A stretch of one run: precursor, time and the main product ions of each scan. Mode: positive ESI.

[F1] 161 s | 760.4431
760.446:999 545.317:447 157.104:482 151.074:630 149.096:845 125.095:606 107.089:488 95.048:595 93.073:888 83.053:477

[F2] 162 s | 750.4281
750.426:209 421.262:132 383.242:375 363.215:150 267.158:199 255.154:130 229.143:999 163.116:138 155.108:229 109.100:134

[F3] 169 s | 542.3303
229.144:638 169.108:627 137.097:612 135.079:622 131.084:759 125.096:999 109.065:885 107.085:583 95.087:716 95.048:646

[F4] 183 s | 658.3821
658.380:999 163.114:290 163.076:273 161.093:293 159.118:329 149.096:292 147.118:250 147.079:301 131.084:380 99.046:363

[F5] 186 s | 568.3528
533.341:881 499.343:673 365.232:731 303.230:856 165.089:653 137.131:649 137.095:934 119.086:673 109.100:999 107.085:679

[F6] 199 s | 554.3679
519.336:971 503.334:726 501.315:595 207.173:617 185.131:637 177.123:675 165.128:600 159.118:795 121.102:999 107.086:808

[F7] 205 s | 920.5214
347.220:731 273.181:954 267.158:821 241.141:814 229.142:974 193.121:999 155.113:631 147.117:709 133.100:641 95.048:941

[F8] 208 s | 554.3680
554.367:999 519.330:557 184.074:579 147.115:481 147.077:433 133.103:528 125.100:428 121.099:588 107.084:523 105.070:489

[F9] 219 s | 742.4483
545.340:29 380.242:345 362.233:45 346.206:146 345.206:999 317.211:30 313.183:59 221.077:31 207.065:31 137.131:67

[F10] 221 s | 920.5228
297.179:617 273.189:832 241.144:569 229.144:890 137.099:797 135.082:879 131.087:671 105.071:569 93.071:999 81.033:587

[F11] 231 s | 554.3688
207.139:895 197.128:626 165.126:922 165.090:683 149.097:622 145.101:899 121.099:999 119.086:822 109.101:895 107.085:686

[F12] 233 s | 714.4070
714.410:999 590.319:95 552.338:60 534.343:113 428.267:123 377.201:75 375.197:175 109.097:60 109.067:152 81.073:94

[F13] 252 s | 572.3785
175.150:620 173.134:713 159.116:912 145.103:794 133.099:788 123.082:999 121.100:872 107.082:672 105.071:652 97.064:915

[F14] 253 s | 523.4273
523.427:362 488.345:23 487.343:23 465.392:222 464.390:999

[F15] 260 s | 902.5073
535.323:469 381.225:517 347.224:669 289.177:615 273.192:995 255.158:551 229.146:589 135.082:999 123.080:535 109.065:478

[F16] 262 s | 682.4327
350.233:97 334.259:20 334.207:154 333.205:999 316.198:89 315.257:16 315.193:570 232.107:16 195.064:24 137.132:41

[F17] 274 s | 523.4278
523.428:214 472.349:48 471.347:45 465.393:163 464.391:999 454.341:23 453.336:20 207.176:10

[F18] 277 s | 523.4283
523.428:181 472.349:27 471.347:30 465.393:181 464.392:999 454.340:13 453.335:17 207.176:21

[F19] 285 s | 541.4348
541.437:230 483.401:235 482.398:999 201.166:34 159.114:53 149.097:33 135.118:41 121.103:45 109.101:75 95.049:34

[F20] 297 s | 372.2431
355.252:67 355.220:98 331.267:49 292.284:43 276.262:110 275.260:864 187.027:134 151.082:67 107.071:999 89.060:218

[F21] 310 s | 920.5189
920.525:999 273.186:991 257.190:628 149.098:651 137.096:567 121.102:864 119.085:708 109.101:700 107.085:765 91.055:779

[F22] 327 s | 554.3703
513.346:732 319.225:999 207.141:652 187.151:686 165.127:691 147.116:654 145.100:643 123.082:845 109.101:712 109.063:754

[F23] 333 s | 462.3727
462.373:999 445.318:37 445.307:45 445.296:38 427.331:22 427.281:26 365.316:60 364.314:173 363.308:114 195.123:23

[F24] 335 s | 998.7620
513.353:20 509.401:61 508.398:298 473.352:14 458.371:222 457.471:20 457.368:999 439.358:23 421.343:24 165.131:26

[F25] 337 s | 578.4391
578.442:221 457.368:235 201.165:42 181.121:39 173.095:49 167.104:35 125.123:30 109.106:32 107.085:32 88.076:999

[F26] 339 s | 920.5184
273.183:854 241.143:990 177.131:749 159.118:854 155.102:656 145.099:926 121.102:715 109.100:700 95.086:999 81.069:787

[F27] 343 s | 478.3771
462.363:176 461.361:999 460.388:71 459.385:96 444.355:130 443.351:707 442.374:79 425.344:303 407.329:140 149.135:75

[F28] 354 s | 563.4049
563.399:999 501.332:205 487.353:205 177.056:217 173.135:285 149.097:199 145.065:249 137.096:253 91.057:269 85.029:207

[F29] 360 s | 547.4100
547.412:999 511.340:129 511.325:142 495.363:191 489.360:197 271.237:125 175.111:163 147.119:131 109.104:123 88.074:125

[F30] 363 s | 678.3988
349.202:41 348.216:233 332.195:143 331.190:999 313.178:198 295.170:68 249.113:124 231.098:36 163.040:35 137.135:86

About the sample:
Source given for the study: eudicotyledons
Instrument: Maxis II q-TOF
Preparation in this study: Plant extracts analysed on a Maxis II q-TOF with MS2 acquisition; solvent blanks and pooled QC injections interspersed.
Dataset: Various plant parts
Keywords: Euphorbia, LC-MS
